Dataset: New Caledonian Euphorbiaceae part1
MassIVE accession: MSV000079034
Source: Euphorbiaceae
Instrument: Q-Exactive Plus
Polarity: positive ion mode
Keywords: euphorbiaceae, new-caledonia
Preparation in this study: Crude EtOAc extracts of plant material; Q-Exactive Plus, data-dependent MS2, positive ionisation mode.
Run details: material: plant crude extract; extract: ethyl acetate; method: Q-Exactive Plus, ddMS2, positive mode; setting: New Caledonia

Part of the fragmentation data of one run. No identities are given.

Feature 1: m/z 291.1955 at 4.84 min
**vs (over 60%)** 85.0652, 57.0706
**s (25 to 60%)** 137.0961, 95.0494, 67.0548
**m (5 to 25%)** 291.1949, 245.1897, 207.1382, 119.0858, 109.1014, 107.0495, 93.0702, 81.0704, 79.0547

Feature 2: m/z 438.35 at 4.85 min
**vs (over 60%)** 201.1638, 187.1479, 173.1326, 161.1326, 159.1167, 147.1167, 135.1166, 133.1011, 121.1013, 119.0856, 109.1014, 107.0857, 95.0859, 81.0703

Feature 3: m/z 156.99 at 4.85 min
**vs (over 60%)** 115.9642
**s (25 to 60%)** 125.0026, 106.9922, 74.9381
**m (5 to 25%)** 133.9746, 97.0079, 92.9484, 78.9975
**w (up to 5%)** 126.9554, 116.9729, 113.9638, 110.0715, 72.9376, 53.9398

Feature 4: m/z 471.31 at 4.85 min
**vs (over 60%)** 407.2915, 205.0860, 187.1482, 175.1480, 173.1322, 161.1324, 159.1168, 147.1168, 133.1012, 121.1014, 109.1015, 107.0857, 95.0858, 85.0652

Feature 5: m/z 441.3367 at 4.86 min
**vs (over 60%)** 187.1477, 175.1480, 161.1322, 147.1167, 133.1012, 121.1013, 109.1013, 107.0857, 95.0859, 85.0652, 63.9068
**s (25 to 60%)** 159.1167, 149.1321, 119.0858

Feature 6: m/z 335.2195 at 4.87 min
**vs (over 60%)** 335.2191
**w (up to 5%)** 221.1155, 145.1018, 134.8757, 109.1013, 105.0701, 97.1015, 95.0861, 81.0702, 62.8957, 54.9894

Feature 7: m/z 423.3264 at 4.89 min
**vs (over 60%)** 203.1432, 175.1483, 161.1327, 159.1170, 147.1169, 135.1170, 133.1014, 121.1015, 109.1016, 107.0859, 95.0860, 85.0654
**s (25 to 60%)** 173.1327, 119.0858

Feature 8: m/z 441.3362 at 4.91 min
**vs (over 60%)** 187.1482, 175.1483, 161.1325, 147.1169, 135.1170, 133.1012, 123.1171, 121.1014, 109.1015, 107.0859, 95.0860, 85.0653
**s (25 to 60%)** 423.3265, 177.1634

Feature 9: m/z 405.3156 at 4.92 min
**vs (over 60%)** 405.3151
**s (25 to 60%)** 199.1483, 185.1327, 175.1481, 173.1326, 171.1167, 159.1169, 145.1013, 133.1015, 121.1012, 119.0858, 109.1014, 95.0859, 85.0653

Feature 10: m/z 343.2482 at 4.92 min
**vs (over 60%)** 135.1169, 121.1013, 97.1016, 95.0859, 83.0860, 81.0704, 69.0705, 57.0706
**s (25 to 60%)** 149.1324, 109.1014, 107.0857, 97.0653, 67.0548, 57.0342

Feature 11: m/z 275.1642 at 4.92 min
**vs (over 60%)** 69.0705
**s (25 to 60%)** 151.0390
**m (5 to 25%)** 219.1015, 207.1015, 201.0911, 181.0495, 177.0545, 163.0389
**w (up to 5%)** 165.0541, 70.0737, 63.9736

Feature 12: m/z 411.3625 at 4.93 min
**vs (over 60%)** 109.1015, 95.0860, 81.0704
**s (25 to 60%)** 189.1639, 187.1479, 175.1481, 163.1480, 161.1323, 149.1326, 135.1169, 123.1170, 121.1013, 119.0860, 107.0858

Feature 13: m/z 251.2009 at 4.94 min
**vs (over 60%)** 109.1016, 95.0860, 81.0705, 67.0549
**s (25 to 60%)** 123.1171
**m (5 to 25%)** 159.1170, 135.1170, 133.1013, 121.1015, 107.0860, 93.0704, 79.0548, 69.0706, 55.0550

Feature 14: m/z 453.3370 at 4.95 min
**vs (over 60%)** 127.0756, 99.0809
**s (25 to 60%)** 161.1326, 145.1013, 121.1015, 107.0858, 81.0705
**m (5 to 25%)** 201.1639, 173.1328, 159.1169, 147.1170, 133.1013, 109.1016, 95.0860

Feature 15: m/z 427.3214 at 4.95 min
**vs (over 60%)** 409.3102, 201.1639, 175.1482, 161.1325
**s (25 to 60%)** 189.1637, 187.1482, 159.1171, 149.1325, 147.1168, 135.1171, 133.1014, 121.1014, 109.1016, 95.0859

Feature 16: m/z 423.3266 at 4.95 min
**vs (over 60%)** 175.1485, 173.1326, 147.1171, 135.1171, 133.1014, 121.1015, 119.0859, 109.1017, 107.0860, 95.0861, 85.0654
**s (25 to 60%)** 203.1432, 159.1172, 145.1013

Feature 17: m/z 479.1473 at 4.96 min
**vs (over 60%)** 251.0681
**m (5 to 25%)** 252.0712, 187.0752, 155.0490
**w (up to 5%)** 299.0530, 293.0778, 251.0941

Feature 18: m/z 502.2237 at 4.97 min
**vs (over 60%)** 229.0861
**m (5 to 25%)** 315.1381, 230.0892, 201.0910, 125.0236
**w (up to 5%)** 303.0999, 191.0855, 131.0493, 63.9110

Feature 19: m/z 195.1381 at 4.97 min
**vs (over 60%)** 93.0703, 81.0704, 67.0549
**s (25 to 60%)** 159.1169, 135.1169, 133.1013, 107.0859, 95.0860, 83.0497, 81.0341, 79.0548
**m (5 to 25%)** 195.1379, 149.1325, 91.0547

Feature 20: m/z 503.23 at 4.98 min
**vs (over 60%)** 229.0858
**m (5 to 25%)** 315.1378, 230.0892, 201.0909, 131.0491, 125.0235
**w (up to 5%)** 316.1413, 303.1002, 202.0944, 191.0855

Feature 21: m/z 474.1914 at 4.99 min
**vs (over 60%)** 229.0860
**m (5 to 25%)** 315.1381, 230.0892, 201.0912, 131.0493, 125.0235
**w (up to 5%)** 316.1417, 303.1015, 191.0855, 95.0858

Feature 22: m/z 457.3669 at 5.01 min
**vs (over 60%)** 217.1948, 123.1169
**s (25 to 60%)** 301.2158, 255.2107, 227.1790, 215.1795, 189.1636, 187.1481, 147.1166, 121.1012, 109.1013, 107.0858, 95.0859, 81.0703

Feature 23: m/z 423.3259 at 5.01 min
**vs (over 60%)** 423.3250, 201.1637, 199.1479, 187.1480, 161.1323, 159.1168, 147.1167, 145.1010, 133.1011, 121.1012, 119.0856, 109.1014, 107.0857, 95.0858

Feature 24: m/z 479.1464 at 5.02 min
**vs (over 60%)** 251.0676
**m (5 to 25%)** 467.3088, 269.0763, 252.0714, 240.8878, 187.0754, 174.1320, 114.0917, 51.0666

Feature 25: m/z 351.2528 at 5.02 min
**vs (over 60%)** 259.2055, 161.1322, 147.1167, 133.1012, 121.1012, 119.0856, 107.0857, 93.0702
**s (25 to 60%)** 149.1323, 135.1167, 105.0700, 95.0858, 81.0703, 67.0548

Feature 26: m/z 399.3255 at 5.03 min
**vs (over 60%)** 161.1323, 147.1166, 109.1013, 95.0858
**s (25 to 60%)** 381.3153, 175.1478, 163.1479, 149.1324, 135.1166, 133.1010, 121.1012, 119.0855, 107.0857, 81.0704

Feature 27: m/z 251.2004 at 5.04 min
**vs (over 60%)** 95.0858, 81.0703, 67.0548
**s (25 to 60%)** 135.1167, 121.1012, 109.1013
**m (5 to 25%)** 163.1118, 149.1323, 149.0958, 123.1169, 107.0857, 93.0702, 79.0548, 69.0704

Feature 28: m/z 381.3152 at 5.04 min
**vs (over 60%)** 121.1012, 95.0858, 81.0703
**s (25 to 60%)** 381.3152, 173.1322, 161.1323, 149.1325, 147.1166, 135.1166, 133.1011, 123.1167, 119.0856, 109.1013, 107.0858

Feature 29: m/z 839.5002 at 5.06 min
**vs (over 60%)** 839.4998
**s (25 to 60%)** 518.2951
**m (5 to 25%)** 812.5062, 811.5042, 712.4385, 645.3948, 632.3731, 627.3837, 601.3320, 573.3355, 519.2974
**w (up to 5%)** 633.3737, 309.1909, 296.1587

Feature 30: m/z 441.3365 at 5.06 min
**vs (over 60%)** 173.1325, 161.1322, 159.1164, 147.1169, 135.1168, 133.1012, 121.1014, 109.1014, 107.0858, 95.0859
**s (25 to 60%)** 187.1479, 149.1323, 123.1171, 119.0856
